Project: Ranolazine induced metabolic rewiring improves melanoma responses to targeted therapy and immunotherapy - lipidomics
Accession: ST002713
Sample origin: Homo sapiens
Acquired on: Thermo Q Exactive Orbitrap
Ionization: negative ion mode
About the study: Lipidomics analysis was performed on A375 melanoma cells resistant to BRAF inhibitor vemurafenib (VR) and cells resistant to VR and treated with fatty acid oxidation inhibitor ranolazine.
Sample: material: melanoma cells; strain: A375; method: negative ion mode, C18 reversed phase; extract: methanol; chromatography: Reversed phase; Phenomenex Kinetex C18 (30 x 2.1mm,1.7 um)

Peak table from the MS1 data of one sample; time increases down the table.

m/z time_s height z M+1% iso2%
341.233 182 9.6e4 - - -
874.552 182 9.4e4 - - -
1225.743 182 9.2e4 1 59 -
551.505 182 9.0e4 - - -
441.250 182 6.9e4 - - -
519.281 182 5.6e4 - - -
355.213 182 4.9e4 - - -
427.233 182 4.8e4 - - -
139.075 182 4.5e4 - - -
647.467 183 1.0e5 - - -
797.535 183 9.7e4 - - -
666.451 183 9.0e4 - - -
1436.865 183 8.6e4 1 80 -
505.463 183 7.2e4 - - -
475.291 183 5.6e4 - - -
363.327 183 8.9e4 - - -
688.495 183 8.5e4 - - -
679.588 183 4.5e4 - - -
760.946 184 1.1e5 2 77 -
811.963 184 1.1e5 2 97 -
776.959 184 1.0e5 - - -
866.542 184 7.1e4 - - -
861.465 184 7.1e4 - - -
303.181 184 7.0e4 - - -
765.538 184 6.5e4 - - -
385.223 184 5.6e4 - - -
1233.784 184 1.5e5 1 72 -
1022.663 184 1.2e5 - - -
791.519 184 8.3e4 - - -
459.369 184 7.2e4 - - -
687.498 184 7.0e4 - - -
730.548 184 7.0e4 - - -
327.181 184 6.4e4 - - -
509.495 184 6.3e4 - - -
1063.691 184 6.2e4 - - -
313.239 185 1.1e5 - - -
1450.880 185 8.8e4 - - -
327.075 185 8.0e4 - - -
489.271 185 7.4e4 - - -
888.475 185 7.4e4 - - -
359.208 185 6.9e4 - - -
269.176 185 5.9e4 - - -
257.176 185 5.4e4 - - -
397.224 185 5.0e4 - - -
271.155 185 4.9e4 - - -
1247.799 186 1.5e5 1 69 -
519.391 186 1.0e5 - - -
240.059 186 9.4e4 - - -
723.499 186 8.6e4 - - -
419.229 186 7.9e4 - - -
649.615 186 7.0e4 - - -
373.223 186 5.8e4 - - -
901.581 187 1.6e5 1 73 -
686.477 187 1.2e5 - - -
475.255 187 8.4e4 - - -
665.573 187 8.3e4 - - -
433.244 187 7.6e4 - - -
939.596 187 6.4e4 - - -
485.276 187 5.5e4 - - -
731.944 187 1.4e5 2 78 -
799.962 187 1.3e5 2 66 -
842.981 187 8.4e4 - - -
589.146 187 5.9e4 - - -
503.286 187 5.2e4 - - -
547.313 187 4.2e4 - - -
327.254 189 1.4e5 - - -
227.129 189 8.6e4 - - -
225.186 189 5.4e4 - - -
413.218 189 9.8e4 - - -
148.076 189 9.2e4 - - -
327.218 189 7.2e4 - - -
533.352 190 1.3e5 - - -
459.260 190 9.7e4 - - -
941.612 190 9.5e4 - - -
365.164 190 9.3e4 - - -
521.494 190 9.1e4 - - -
539.326 190 8.4e4 - - -
744.498 190 8.3e4 - - -
577.520 190 8.3e4 - - -
547.510 190 8.2e4 - - -
347.171 190 7.6e4 - - -
409.332 190 7.2e4 - - -
523.510 190 7.1e4 - - -
405.213 190 7.0e4 - - -
447.224 190 6.8e4 - - -
459.224 190 6.6e4 - - -
940.606 190 6.6e4 - - -
441.249 190 6.5e4 - - -
361.187 190 6.3e4 - - -
375.166 190 6.3e4 - - -
593.552 191 1.6e5 - - -
843.553 191 1.5e5 - - -
1249.815 191 1.5e5 1 57 -
677.609 191 1.5e5 - - -
297.047 191 1.4e5 - - -
721.672 191 1.4e5 - - -
614.359 191 1.4e5 - - -
635.562 191 1.2e5 - - -
473.283 191 1.2e5 - - -
619.567 191 1.2e5 - - -
401.218 191 1.1e5 - - -
360.239 191 1.1e5 - - -
679.625 191 9.2e4 - - -
691.661 191 9.2e4 - - -
735.687 191 8.9e4 - - -
461.240 191 8.6e4 - - -
283.119 191 7.2e4 - - -
361.223 191 7.1e4 - - -
565.520 191 7.1e4 - - -
387.166 191 6.9e4 - - -
431.192 191 6.6e4 - - -
487.255 191 6.6e4 - - -
415.234 193 1.5e5 - - -
563.541 193 1.1e5 - - -
551.541 193 1.0e5 - - -
383.280 193 9.8e4 - - -
467.411 193 9.1e4 - - -
623.562 193 8.5e4 - - -
808.554 193 8.2e4 - - -
399.202 193 7.4e4 - - -
565.556 193 7.2e4 - - -
325.239 193 6.7e4 - - -
415.198 194 9.7e4 - - -
343.213 194 9.2e4 - - -
369.192 194 5.8e4 - - -
918.622 195 1.5e5 1 68 -
1474.084 195 1.4e5 1 87 -
473.239 195 9.6e4 - - -
311.259 195 9.4e4 - - -
707.620 195 6.8e4 - - -
1480.073 196 1.5e5 - - -
515.127 196 9.7e4 - - -
285.134 196 9.1e4 - - -
433.208 196 7.0e4 - - -
431.229 197 1.3e5 - - -
661.614 197 9.9e4 - - -
226.144 197 9.8e4 - - -
343.140 197 7.5e4 - - -
481.427 197 7.3e4 - - -
529.448 199 1.6e5 - - -
867.659 199 1.5e5 - - -
1191.781 199 1.5e5 - - -
829.536 199 1.2e5 - - -
719.656 199 1.2e5 - - -
1468.074 199 1.0e5 - - -
425.328 199 8.6e4 - - -
327.145 199 8.5e4 - - -
445.208 199 8.0e4 - - -
345.228 199 7.6e4 - - -
441.322 199 7.0e4 - - -
225.113 199 6.6e4 - - -
517.302 199 5.8e4 - - -
605.588 200 1.0e5 - - -
547.422 200 8.8e4 - - -
313.130 200 8.6e4 - - -
477.270 200 8.0e4 - - -
673.503 201 1.6e5 - - -
902.611 201 1.1e5 - - -
385.187 201 9.8e4 - - -
495.442 201 9.3e4 - - -
942.691 201 9.3e4 - - -
928.626 201 9.0e4 - - -
283.155 201 8.7e4 - - -
459.224 201 8.6e4 - - -
443.229 201 8.4e4 - - -
385.223 201 7.8e4 - - -
297.280 201 7.6e4 - - -
283.192 201 7.6e4 - - -
375.202 201 7.4e4 - - -
359.208 201 6.8e4 - - -
136.076 201 6.8e4 - - -
1496.104 202 1.6e5 1 51 -
956.705 202 1.3e5 - - -
271.192 202 1.0e5 - - -
255.124 202 8.2e4 - - -
283.119 202 7.1e4 - - -
168.102 202 6.8e4 - - -
594.376 203 1.2e5 - - -
677.646 203 1.1e5 - - -
355.176 203 9.4e4 - - -
761.704 203 8.6e4 - - -
1180.795 205 1.1e5 - - -
297.134 205 7.0e4 - - -
227.092 205 6.9e4 - - -
641.572 205 6.8e4 - - -
387.166 205 5.9e4 - - -
880.645 206 1.6e5 1 54 -
1175.814 206 1.3e5 - - -
1033.714 206 1.1e5 - - -
771.636 206 1.1e5 - - -
301.166 206 1.0e5 - - -
419.229 206 7.2e4 - - -
1044.758 207 1.5e5 - - -
639.522 207 1.4e5 - - -
716.558 207 1.0e5 - - -
489.271 207 8.6e4 - - -
341.197 207 7.7e4 - - -
347.171 207 6.7e4 - - -
689.535 207 1.3e5 - - -
882.661 207 1.1e5 - - -
807.551 207 1.0e5 - - -
341.233 207 1.0e5 - - -
950.687 208 1.4e5 1 61 -
1058.774 209 1.4e5 - - -
926.685 209 1.1e5 1 72 -
953.701 209 1.0e5 - - -
613.505 209 9.0e4 - - -
665.537 209 1.6e5 - - -
832.645 209 1.5e5 - - -
690.605 209 1.4e5 - - -
766.378 209 1.4e5 - - -
796.667 209 1.1e5 - - -
685.542 209 1.0e5 - - -
1445.946 209 7.7e4 - - -
834.661 210 1.6e5 - - -
644.599 210 1.5e5 - - -
1046.774 210 1.2e5 - - -
1409.951 210 1.1e5 1 86 -
899.727 211 1.3e5 - - -
782.607 211 1.2e5 - - -
1435.965 211 1.1e5 1 70 -
896.721 212 1.4e5 1 75 -
902.687 212 1.4e5 - - -
1348.938 212 1.3e5 - - -
1385.950 212 1.2e5 - - -
952.705 212 1.1e5 - - -
666.605 212 1.4e5 - - -
747.724 212 1.3e5 1 55 -
1119.334 212 1.1e5 2 77 -
887.728 212 1.1e5 - - -
928.703 212 1.1e5 - - -
718.637 212 1.0e5 - - -
706.571 212 8.0e4 - - -
791.567 212 6.2e4 - - -
153.091 212 5.5e4 - - -
725.997 213 1.6e5 2 62 -
1361.949 213 1.6e5 1 82 82
712.487 213 1.6e5 2 78 -
814.634 213 1.2e5 - - -
1131.837 213 1.0e5 2 109 -
1463.996 213 9.5e4 - - -
758.607 214 1.5e5 1 52 -
794.409 214 1.5e5 - - -
732.653 214 1.4e5 - - -
269.151 214 9.8e4 - - -
784.623 214 9.8e4 - - -
167.082 214 7.5e4 - - -
1106.835 214 7.9e4 - - -
802.630 214 7.4e4 - - -
149.071 214 6.1e4 - - -
697.611 215 1.2e5 - - -
634.616 215 9.6e4 - - -
156.000 216 1.6e5 - - -
156.227 216 1.4e5 - - -
156.111 216 1.4e5 - - -
1120.847 216 1.3e5 2 91 -
789.771 216 1.2e5 - - -
1468.027 216 1.1e5 - - -
605.446 216 8.7e4 - - -
930.718 216 6.6e4 - - -
391.198 216 5.8e4 - - -
243.087 216 5.6e4 - - -
727.510 217 1.5e5 2 77 -
158.890 217 1.2e5 - - -
661.536 217 1.1e5 - - -
159.002 217 9.8e4 - - -
678.641 217 9.5e4 - - -
136.891 217 6.9e4 - - -
306.202 217 5.8e4 - - -
1470.043 217 8.3e4 - - -
641.573 218 1.6e5 1 50 -
159.118 218 1.5e5 - - -
1482.039 218 1.3e5 1 81 -
1122.354 218 1.1e5 - - -
211.109 218 1.1e5 - - -
475.255 218 1.0e5 - - -
216.124 218 9.3e4 - - -
666.641 218 8.8e4 - - -
381.374 218 8.7e4 - - -
228.124 218 7.6e4 - - -
1122.856 218 7.1e4 - - -
139.087 218 6.4e4 - - -
288.182 218 5.9e4 - - -
171.113 218 5.6e4 - - -
577.593 218 1.6e5 1 47 -
159.230 218 1.1e5 - - -
479.484 218 5.9e4 - - -
831.818 219 7.4e4 - - -
425.328 219 5.3e4 - - -
591.609 220 1.6e5 1 50 -
736.684 220 7.5e4 - - -
1486.073 220 6.3e4 - - -
694.671 220 9.2e4 - - -
850.472 220 8.5e4 - - -
183.113 221 7.8e4 - - -
164.082 221 5.8e4 - - -
255.135 221 4.8e4 - - -
801.808 222 1.4e5 1 54 -
1488.089 222 4.5e4 - - -
619.641 223 1.2e5 1 42 -
873.866 223 5.8e4 - - -
739.646 223 6.1e4 - - -
633.657 224 1.1e5 1 47 -
874.869 225 3.1e4 - - -
491.288 225 3.2e4 - - -
843.856 226 1.0e5 1 61 -
761.562 226 3.5e4 - - -
179.082 226 3.3e4 - - -
153.868 226 5.8e4 - - -
155.865 226 3.6e4 - - -
785.671 227 9.0e4 - - -
1009.755 227 5.1e4 - - -
1035.771 227 4.9e4 - - -
915.914 227 4.4e4 - - -
1012.728 227 4.1e4 - - -
207.139 227 3.2e4 - - -
455.266 227 3.1e4 - - -
156.066 227 2.9e4 - - -
137.071 227 1.3e5 - - -
150.066 227 8.0e4 - - -
180.103 227 6.1e4 - - -
178.098 227 4.1e4 - - -
199.805 227 3.8e4 - - -
226.109 227 3.6e4 - - -
286.203 227 3.3e4 - - -
675.704 227 1.2e5 1 49 -
661.688 227 1.1e5 1 56 -
886.906 227 5.8e4 - - -
563.578 227 3.6e4 - - -
361.152 227 3.4e4 - - -
240.161 227 3.3e4 - - -
151.051 227 3.3e4 - - -
447.135 227 3.1e4 - - -
175.097 227 3.0e4 - - -
1011.769 228 1.0e5 1 71 -
1014.742 228 8.6e4 - - -
988.727 228 8.0e4 - - -
987.721 228 7.0e4 - - -
985.753 228 5.8e4 - - -
961.708 228 4.2e4 - - -
1037.784 228 8.6e4 1 59 -
937.708 228 5.9e4 1 85 -
1040.756 228 5.0e4 - - -
1013.734 228 4.8e4 - - -
153.103 228 1.1e5 - - -
987.768 228 1.0e5 1 59 -
157.097 228 9.7e4 - - -
963.721 228 9.6e4 1 88 -
885.903 228 8.7e4 - - -
166.993 228 4.4e4 - - -
213.124 228 3.1e4 - - -
990.742 229 1.2e5 - - -
715.612 229 4.0e4 - - -
156.980 229 3.8e4 - - -
477.235 229 3.3e4 - - -
1016.757 229 1.1e5 - - -
913.708 229 6.8e4 1 69 -
243.900 229 4.3e4 - - -
517.303 229 3.3e4 - - -
1013.784 230 1.3e5 1 66 -
939.723 230 1.2e5 1 78 -
989.735 230 1.0e5 - - -
1039.799 230 1.0e5 1 68 -
1015.749 230 7.5e4 - - -
1042.772 230 7.0e4 1 73 -
927.951 230 6.9e4 - - -
167.090 230 5.1e4 - - -
467.375 230 3.4e4 - - -
297.099 230 3.1e4 - - -
703.735 230 1.0e5 1 51 -
847.583 230 5.0e4 - - -
963.768 230 9.8e4 1 84 -
989.783 231 1.6e5 1 63 -
992.757 231 1.5e5 1 74 -
966.742 231 1.4e5 - - -
1017.763 231 9.8e4 - - -
153.091 231 8.0e4 - - -
257.151 231 3.7e4 - - -
196.098 231 3.6e4 - - -
148.076 231 1.6e5 - - -
965.735 231 1.3e5 - - -
1018.772 231 1.2e5 1 64 -
1041.814 231 1.2e5 1 65 -
991.748 231 1.1e5 - - -
223.145 231 1.1e5 - - -
717.751 231 1.0e5 1 59 -
447.225 231 7.1e4 - - -
224.129 231 7.0e4 - - -
151.087 231 5.7e4 - - -
186.113 231 5.3e4 - - -
215.165 231 5.3e4 - - -
266.152 231 5.1e4 - - -
244.156 231 5.0e4 - - -
242.140 231 4.8e4 - - -
127.050 231 4.8e4 - - -
211.145 231 4.6e4 - - -
227.140 231 4.4e4 - - -
239.140 231 4.2e4 - - -
156.102 231 3.7e4 - - -
991.798 232 1.6e5 1 58 -
